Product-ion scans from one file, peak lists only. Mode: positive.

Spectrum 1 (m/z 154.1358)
strong (>30%): 95.0612

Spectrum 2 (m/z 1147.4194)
strong (>30%): 348.2008 557.2093

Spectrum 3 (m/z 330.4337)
strong (>30%): 288.1831 268.1197 242.1749 300.1543
medium (5-30%): 216.9588 315.0501 325.0029 284.1842
weak (<5%): 188.9632 322.9894

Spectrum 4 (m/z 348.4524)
strong (>30%): 329.1423 288.1831 176.1008 242.1749 342.1568
medium (5-30%): 216.9588 325.0029
weak (<5%): 188.9632

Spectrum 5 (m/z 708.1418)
strong (>30%): 495.9729
medium (5-30%): 308.0691
weak (<5%): 292.0740

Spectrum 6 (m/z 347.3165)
strong (>30%): 303.1297 329.2113 311.2006 157.0997 225.1144 304.0954
medium (5-30%): 344.1288 306.2051 264.1535 253.1585
weak (<5%): 275.1786 283.2055

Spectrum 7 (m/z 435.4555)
strong (>30%): 415.1590 260.1281 227.0605 313.9538 111.0444
medium (5-30%): 368.9720 372.2332 297.9588 411.0181 355.9639 310.9656 433.0391 378.0979
weak (<5%): 394.0487

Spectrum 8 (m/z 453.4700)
strong (>30%): 415.1590 439.0505 260.1281 227.0605 390.1466 313.9538 111.0444
medium (5-30%): 449.1852 368.9720 435.2273 372.2332 437.0488 297.9588 411.0181

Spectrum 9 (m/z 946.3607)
strong (>30%): 307.2017
medium (5-30%): 554.1663 194.1175 397.0913
weak (<5%): 536.1539

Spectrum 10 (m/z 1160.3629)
strong (>30%): 653.1644 429.1653
medium (5-30%): 553.1302
weak (<5%): 1058.3457 530.1993

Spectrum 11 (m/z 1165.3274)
strong (>30%): 594.1573 653.1644
medium (5-30%): 429.1653 1165.3270 553.1302

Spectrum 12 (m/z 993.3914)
strong (>30%): 936.3676 568.1786 987.4355

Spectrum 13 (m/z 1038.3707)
strong (>30%): 346.2115

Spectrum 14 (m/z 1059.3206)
strong (>30%): 346.2115
medium (5-30%): 1057.4229

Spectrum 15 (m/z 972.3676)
strong (>30%): 474.2199
medium (5-30%): 893.3045 901.3370

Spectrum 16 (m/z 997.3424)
strong (>30%): 406.2680 875.2891
medium (5-30%): 712.0963 370.2690
weak (<5%): 877.2979 668.1089 834.3238

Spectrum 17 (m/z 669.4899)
strong (>30%): 302.1511 359.0453 488.2285
weak (<5%): 537.3058

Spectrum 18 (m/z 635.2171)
strong (>30%): 288.1227

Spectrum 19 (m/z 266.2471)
strong (>30%): 233.0851 169.0884
medium (5-30%): 236.0382 229.0500 257.1642 257.0453
weak (<5%): 165.0194 187.0399 248.2360

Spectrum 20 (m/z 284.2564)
strong (>30%): 268.1234 169.0884
medium (5-30%): 216.1240 274.0476 229.0500 137.0237 276.1579 257.1642 257.0453
weak (<5%): 165.0194 248.2360

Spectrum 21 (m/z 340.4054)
strong (>30%): 312.2538
medium (5-30%): 331.2007 278.2471 282.2423 336.1526
weak (<5%): 123.1163 180.1386 216.1240 152.1435

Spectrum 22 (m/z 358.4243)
strong (>30%): 312.2538 340.2488
medium (5-30%): 278.2471 322.2372 282.2423 264.0889 264.2322
weak (<5%): 123.1163 180.1386 152.1435 310.2385

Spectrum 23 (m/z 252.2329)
strong (>30%): 234.1145 236.1000 223.0789
weak (<5%): 122.9898

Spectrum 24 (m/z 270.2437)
strong (>30%): 236.1000
medium (5-30%): 239.0386

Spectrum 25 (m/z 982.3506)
strong (>30%): 926.5203
medium (5-30%): 907.3040

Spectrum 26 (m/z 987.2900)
strong (>30%): 926.5203 723.4302
medium (5-30%): 907.3040

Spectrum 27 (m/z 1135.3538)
strong (>30%): 404.2541
medium (5-30%): 622.3207 397.0896 569.1820 550.1677
weak (<5%): 1048.4385 940.3261

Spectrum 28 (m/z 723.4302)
strong (>30%): 723.4302 686.4285

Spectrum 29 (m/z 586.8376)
strong (>30%): 413.1773 363.1811 362.3056 388.1808
medium (5-30%): 381.1559

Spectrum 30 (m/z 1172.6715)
strong (>30%): 1172.6691

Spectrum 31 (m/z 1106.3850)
strong (>30%): 622.3207 397.0896 569.1820
medium (5-30%): 550.1677 1048.4385

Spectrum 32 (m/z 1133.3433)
strong (>30%): 404.2541
medium (5-30%): 622.3207 397.0896 569.1820 550.1677
weak (<5%): 1048.4385

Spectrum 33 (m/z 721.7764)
strong (>30%): 253.1964 579.3171 663.3742
medium (5-30%): 395.2943 85.0287 413.3039 147.0658
weak (<5%): 721.7763 71.0493 703.4010

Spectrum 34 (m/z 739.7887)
strong (>30%): 721.4184
medium (5-30%): 253.1964 579.3171 663.3742
weak (<5%): 395.2943 85.0287 413.3039

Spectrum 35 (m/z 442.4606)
strong (>30%): 400.2682 354.2629 336.2532 398.3415 340.0274
medium (5-30%): 422.1670 312.2527 276.2318 330.0425 396.2670 414.2839 302.0475 322.2375 424.0478

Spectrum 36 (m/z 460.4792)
strong (>30%): 442.2806 400.2682 354.2629 336.2532
medium (5-30%): 398.3415 312.2527 276.2318 396.2670 414.2839 322.2375 364.2477 338.2679 293.2152 450.1816

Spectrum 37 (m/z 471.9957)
strong (>30%): 237.0060 419.0853 350.9453
medium (5-30%): 322.0351 254.0092 471.9953 349.9378 418.0779 389.1236

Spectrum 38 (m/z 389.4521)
strong (>30%): 340.2490 174.1159 245.2015
medium (5-30%): 318.1935 231.1856 264.2324 229.1699 149.1064 233.2007 389.4512 303.1702 192.1386 374.2572
weak (<5%): 382.1548

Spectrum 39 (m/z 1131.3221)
strong (>30%): 548.1517 591.0724

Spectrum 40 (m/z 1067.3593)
strong (>30%): 961.3137

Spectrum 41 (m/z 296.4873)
strong (>30%): 278.2490
medium (5-30%): 93.0697 268.2633 284.2586
weak (<5%): 147.1166

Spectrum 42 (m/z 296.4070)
strong (>30%): 280.2634
medium (5-30%): 147.1166 260.2371
weak (<5%): 145.1006 150.1280 260.0917 164.1441

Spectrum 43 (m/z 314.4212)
strong (>30%): 278.2490 296.2602
medium (5-30%): 280.2634 306.2426
weak (<5%): 147.1166 298.2698 104.0349

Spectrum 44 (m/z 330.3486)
strong (>30%): 288.1810 283.1079 182.1555 161.0625 308.1851 296.1193
medium (5-30%): 317.2112 281.1289 239.1783
weak (<5%): 281.1893 192.1386

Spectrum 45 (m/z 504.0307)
strong (>30%): 113.0351 344.9694 238.9762 376.0119 166.9558
medium (5-30%): 283.9990 298.9969 278.9814 458.0044 288.9905 226.9763 271.9987 236.9811 261.9960

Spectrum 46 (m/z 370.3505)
strong (>30%): 308.1851 360.1947 346.1431 281.1289
medium (5-30%): 356.2420 344.1432

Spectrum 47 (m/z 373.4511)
strong (>30%): 371.2697 354.2653 276.2338 336.2549
medium (5-30%): 282.2436 322.2377 264.2323 302.1983 310.2378 351.1558 363.1807 152.1438
weak (<5%): 192.1384 316.1203

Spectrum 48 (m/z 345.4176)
strong (>30%): 174.1165 245.2024 231.1861 229.1713 274.1691 274.2773
medium (5-30%): 161.1070 259.1446 330.2308 149.1082 187.1230 345.4169 330.2643 241.1339

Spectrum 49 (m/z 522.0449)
strong (>30%): 113.0351 344.9694 238.9762
medium (5-30%): 283.9990 298.9969 458.0044 288.9905 503.0274 226.9763 271.9987 236.9811 261.9960 222.9801 519.0981

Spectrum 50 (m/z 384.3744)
strong (>30%): 278.2488 296.2592
medium (5-30%): 320.2597 340.2492 324.2536 338.2685 251.0466 342.2646 366.2649 308.2575

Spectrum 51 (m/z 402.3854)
strong (>30%): 278.2488 296.2592 384.2778
medium (5-30%): 324.2536 338.2685 251.0466 342.2646
weak (<5%): 390.1101

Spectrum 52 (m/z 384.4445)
strong (>30%): 278.2488 296.2592 358.2606
medium (5-30%): 320.2597 340.2492 324.2536 338.2685 251.0466 342.2646 366.2649 308.2575
weak (<5%): 354.2332

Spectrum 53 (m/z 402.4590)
strong (>30%): 278.2488 296.2592 384.2778
medium (5-30%): 320.2597 324.2536 338.2685 342.2646 366.2649 362.3271 308.2575 300.2899

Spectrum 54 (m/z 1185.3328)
strong (>30%): 588.1452

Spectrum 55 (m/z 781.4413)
strong (>30%): 763.4277 781.4389
medium (5-30%): 621.3264 705.3838
weak (<5%): 205.0713

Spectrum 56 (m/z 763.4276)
strong (>30%): 274.1064
medium (5-30%): 621.3264 705.3838 205.0713

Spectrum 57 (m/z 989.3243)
strong (>30%): 859.2916
medium (5-30%): 705.3838 903.4532 205.0713 850.4850 847.4921 978.5642

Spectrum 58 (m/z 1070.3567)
strong (>30%): 1018.6139
medium (5-30%): 1046.6071 205.0713 978.5642

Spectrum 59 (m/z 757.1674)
strong (>30%): 274.1064 617.3687 360.2737 747.4647 635.3787
medium (5-30%): 475.2683 672.3825 187.0607

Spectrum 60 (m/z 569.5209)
strong (>30%): 212.9853 278.0234 370.0366 120.9734 306.0191 352.0248
medium (5-30%): 289.0158 261.0196 317.0110 330.0061 335.0219 249.0706 295.0255
weak (<5%): 295.0755

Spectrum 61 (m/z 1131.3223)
strong (>30%): 620.1723
medium (5-30%): 1000.6086 513.2778
weak (<5%): 1025.3549

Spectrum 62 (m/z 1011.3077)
strong (>30%): 1000.6086 251.1792 920.5589 849.2357
medium (5-30%): 75.0446

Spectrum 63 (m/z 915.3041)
strong (>30%): 75.0446

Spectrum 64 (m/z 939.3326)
strong (>30%): 251.1792 920.5589 849.2357
medium (5-30%): 75.0446

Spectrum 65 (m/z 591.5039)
strong (>30%): 212.9853 278.0234 370.0366 177.9722 120.9734 352.0248
medium (5-30%): 289.0158 261.0196 317.0110 330.0061 335.0219 249.0706 67.0540 295.0255

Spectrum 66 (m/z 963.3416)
strong (>30%): 903.4549

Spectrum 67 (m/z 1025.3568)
strong (>30%): 903.4549

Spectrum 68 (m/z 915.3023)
strong (>30%): 719.4011 841.2807 823.2723
medium (5-30%): 856.2412 857.5044 763.4132 753.4402 722.4211 735.4286 877.3003 631.2276
weak (<5%): 803.4164 212.1040 553.3936

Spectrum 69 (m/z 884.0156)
strong (>30%): 840.0454 574.9546 595.9764 642.9577
medium (5-30%): 658.9513 510.9152 839.0378

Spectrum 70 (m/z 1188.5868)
strong (>30%): 312.2903

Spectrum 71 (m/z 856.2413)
strong (>30%): 723.5881
weak (<5%): 340.3209 856.2397 793.4450

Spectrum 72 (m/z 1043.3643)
strong (>30%): 894.5336
medium (5-30%): 332.3152 781.4381 901.5033 703.4047
weak (<5%): 553.3963

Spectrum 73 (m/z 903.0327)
strong (>30%): 840.0454 595.9764 642.9577
medium (5-30%): 658.9513 510.9152 839.0378

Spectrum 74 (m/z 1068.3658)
strong (>30%): 1025.6033 763.4285 781.4404
medium (5-30%): 959.5599 1023.6070 843.3269 1003.6147 253.1962 803.4185 621.3271 770.4486 705.3840
weak (<5%): 887.5545 330.3000

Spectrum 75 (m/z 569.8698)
strong (>30%): 253.1942
medium (5-30%): 406.3090 395.2942
weak (<5%): 414.1922 418.1532 74.0603

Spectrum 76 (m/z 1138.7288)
strong (>30%): 699.3545

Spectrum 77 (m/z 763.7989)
strong (>30%): 315.1074 271.2066 134.0608 157.1024

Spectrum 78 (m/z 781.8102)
strong (>30%): 763.4285
medium (5-30%): 621.3271 705.3840
weak (<5%): 205.0717 395.2942

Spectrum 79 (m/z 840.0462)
strong (>30%): 840.0454 574.9546 595.9764 642.9577
medium (5-30%): 658.9513 607.0485 443.9204 543.0652 510.9152

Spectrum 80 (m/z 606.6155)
strong (>30%): 334.1649 583.2991 342.2637
medium (5-30%): 296.2587 278.2484 606.6131 514.4565 580.5058 550.4925 588.3882 266.2474
weak (<5%): 324.2529 386.1510 560.3924

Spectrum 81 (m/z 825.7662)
strong (>30%): 725.4575
medium (5-30%): 825.7655 484.3620 708.4297

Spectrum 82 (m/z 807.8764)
strong (>30%): 498.3810
medium (5-30%): 480.3682
weak (<5%): 789.4860 340.3200

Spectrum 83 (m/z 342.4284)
strong (>30%): 338.2396 324.2531 314.2692
medium (5-30%): 199.0263 235.0771 337.3954 104.0347
weak (<5%): 337.3283

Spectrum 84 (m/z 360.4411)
strong (>30%): 296.2594
medium (5-30%): 303.1209 338.2396 324.2531 308.2569 266.2479 314.2692
weak (<5%): 117.0689 354.1447 337.3954

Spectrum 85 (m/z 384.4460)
strong (>30%): 278.2483 296.2594 320.2580 362.2680
medium (5-30%): 342.2647 231.1869 229.1721 366.2638 266.2479 338.2677

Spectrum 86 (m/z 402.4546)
strong (>30%): 384.2762 362.2680 342.2647

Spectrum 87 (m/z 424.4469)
strong (>30%): 384.2762 362.2680 342.2647
medium (5-30%): 406.2556

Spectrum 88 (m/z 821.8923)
strong (>30%): 498.3829
medium (5-30%): 803.5046 707.4474 480.3690 821.8911 236.1512
weak (<5%): 498.5744 765.5943 498.6760

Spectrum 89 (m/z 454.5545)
strong (>30%): 454.5521 314.2112

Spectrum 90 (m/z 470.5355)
strong (>30%): 454.3690

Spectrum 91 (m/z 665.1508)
strong (>30%): 573.2565 649.3996 581.3447 369.3474 627.2521
medium (5-30%): 621.3206 425.0683 357.0799
